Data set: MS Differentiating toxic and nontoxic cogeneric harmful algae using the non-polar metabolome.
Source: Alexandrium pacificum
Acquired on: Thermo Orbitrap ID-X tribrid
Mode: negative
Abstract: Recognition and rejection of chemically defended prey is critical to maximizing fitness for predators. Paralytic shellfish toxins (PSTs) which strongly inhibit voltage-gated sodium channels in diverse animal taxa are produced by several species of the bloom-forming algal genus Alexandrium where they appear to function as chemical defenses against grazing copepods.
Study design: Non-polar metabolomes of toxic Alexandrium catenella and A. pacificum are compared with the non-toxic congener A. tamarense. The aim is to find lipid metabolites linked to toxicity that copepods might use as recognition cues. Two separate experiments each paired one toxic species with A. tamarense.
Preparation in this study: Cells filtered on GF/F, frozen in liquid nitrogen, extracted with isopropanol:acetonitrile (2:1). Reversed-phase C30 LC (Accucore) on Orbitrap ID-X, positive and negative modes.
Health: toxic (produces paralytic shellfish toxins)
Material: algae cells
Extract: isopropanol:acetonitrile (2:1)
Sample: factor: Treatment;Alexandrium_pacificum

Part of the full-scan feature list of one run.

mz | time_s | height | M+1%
397.369 | 190 | 4.6e5 | -
1055.595 | 190 | 3.1e5 | 91
549.490 | 190 | 2.5e5 | 47
728.459 | 190 | 2.5e5 | -
1131.666 | 190 | 2.0e5 | 59
950.529 | 190 | 1.9e5 | 90
1253.824 | 190 | 1.8e5 | 63
677.572 | 190 | 1.8e5 | -
639.382 | 190 | 1.7e5 | 36
768.527 | 190 | 1.6e5 | -
581.478 | 190 | 1.3e5 | -
920.647 | 190 | 1.1e5 | -
831.455 | 190 | 6.5e5 | 48
195.811 | 190 | 5.6e5 | -
686.477 | 190 | 4.8e5 | 37
199.805 | 190 | 3.1e5 | -
673.468 | 190 | 3.0e5 | -
769.464 | 190 | 2.9e5 | 67
741.495 | 190 | 2.7e5 | 59
174.829 | 190 | 2.4e5 | -
665.572 | 190 | 2.4e5 | 50
577.483 | 190 | 2.2e5 | 53
766.547 | 190 | 2.1e5 | 48
293.176 | 190 | 1.9e5 | -
172.832 | 190 | 1.8e5 | -
791.501 | 190 | 1.8e5 | -
647.453 | 190 | 1.7e5 | 55
591.499 | 190 | 1.7e5 | -
634.468 | 190 | 1.7e5 | -
1071.632 | 190 | 1.5e5 | -
607.567 | 190 | 1.5e5 | 52
663.557 | 190 | 1.4e5 | -
721.599 | 190 | 1.3e5 | -
495.370 | 190 | 1.2e5 | -
879.504 | 190 | 1.1e5 | -
933.498 | 190 | 1.1e5 | -
197.808 | 191 | 6.2e5 | -
664.479 | 191 | 4.7e5 | 36
1527.942 | 191 | 4.4e5 | 63
579.499 | 191 | 4.3e5 | 44
493.427 | 191 | 3.4e5 | 38
453.395 | 191 | 3.4e5 | -
692.421 | 191 | 3.1e5 | -
955.564 | 191 | 2.8e5 | 47
650.500 | 191 | 2.7e5 | -
423.384 | 191 | 2.7e5 | -
680.510 | 191 | 2.5e5 | 52
537.454 | 191 | 1.8e5 | -
605.515 | 191 | 1.5e5 | -
633.546 | 191 | 1.5e5 | -
345.104 | 191 | 1.5e5 | -
694.571 | 191 | 1.5e5 | -
564.507 | 191 | 1.4e5 | -
507.443 | 191 | 1.3e5 | -
174.827 | 191 | 1.2e5 | -
1171.664 | 191 | 1.1e5 | -
887.532 | 191 | 6.4e5 | 56
839.564 | 191 | 4.5e5 | 58
665.463 | 191 | 3.9e5 | 44
1535.981 | 191 | 3.9e5 | 96
600.430 | 191 | 3.2e5 | 33
411.384 | 191 | 2.4e5 | -
480.451 | 191 | 2.3e5 | -
481.427 | 191 | 2.3e5 | -
485.433 | 191 | 1.8e5 | -
724.537 | 191 | 1.3e5 | -
733.574 | 191 | 1.2e5 | 61
440.383 | 191 | 1.2e5 | -
650.544 | 191 | 1.1e5 | -
479.411 | 192 | 4.7e5 | 32
807.482 | 192 | 4.6e5 | 42
981.580 | 192 | 4.5e5 | 61
766.483 | 192 | 2.3e5 | -
1143.633 | 192 | 2.0e5 | -
931.489 | 192 | 1.9e5 | -
239.060 | 192 | 1.3e5 | -
656.466 | 192 | 1.3e5 | -
885.499 | 193 | 5.9e5 | 51
1635.064 | 193 | 2.0e5 | 101
1111.589 | 193 | 1.6e5 | 65
638.446 | 193 | 1.5e5 | -
1689.109 | 193 | 2.4e5 | 133
765.481 | 193 | 1.8e5 | -
1915.198 | 194 | 2.8e5 | 105
721.469 | 194 | 2.5e5 | 33
906.567 | 194 | 3.5e5 | 66
1065.271 | 194 | 2.4e5 | -
856.562 | 194 | 1.1e5 | -
984.583 | 195 | 5.5e5 | 61
837.516 | 195 | 3.8e5 | 49
459.327 | 195 | 1.5e5 | 41
788.486 | 195 | 1.4e5 | -
772.558 | 195 | 1.3e5 | -
931.564 | 195 | 3.9e5 | 50
828.548 | 195 | 2.9e5 | 58
731.558 | 195 | 2.2e5 | 38
753.471 | 196 | 3.4e5 | -
740.532 | 196 | 3.3e5 | 47
751.467 | 196 | 1.1e5 | -
1688.161 | 196 | 4.3e5 | 98
